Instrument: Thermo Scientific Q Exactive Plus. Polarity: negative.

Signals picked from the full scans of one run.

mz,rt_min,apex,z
279.6144,9.92,4.5e5,1
569.3332,9.93,4.3e5,1
445.1903,9.93,2.9e5,1
468.2142,9.93,2.5e5,1
339.1087,9.93,1.2e5,1
362.1513,9.93,1.8e5,1
392.2114,9.93,1.4e5,1
551.2348,9.94,2.8e5,1
619.3137,9.94,9.0e4,1
751.3612,9.95,1.3e5,1
280.1161,9.95,1.3e5,-
501.2102,9.96,6.2e5,1
458.2761,9.96,2.1e5,1
544.3394,9.97,9.8e5,1
487.1976,9.97,1.4e5,1
521.3598,9.98,2.2e5,1
412.1801,9.99,3.2e5,1
267.1240,9.99,2.1e5,1
825.4366,9.99,1.6e5,1
565.3229,10.00,3.3e5,1
443.1746,10.01,3.7e5,1
524.2689,10.01,3.2e5,1
466.1984,10.01,1.4e5,1
411.2389,10.02,1.1e6,1
871.4684,10.02,6.8e5,1
585.3283,10.02,2.9e5,1
223.0977,10.02,2.3e5,1
428.2289,10.02,1.5e5,1
179.1079,10.02,1.2e5,1
485.2149,10.04,9.9e5,1
513.3434,10.04,6.7e5,1
190.9286,10.04,4.3e5,-
453.2858,10.04,3.8e5,1
146.9387,10.04,2.6e5,-
207.9188,10.04,9.0e4,-
541.2448,10.04,9.0e4,1
535.3754,10.06,9.8e5,1
593.1700,10.06,1.4e5,1
795.3890,10.06,1.3e5,1
468.2141,10.07,3.7e5,1
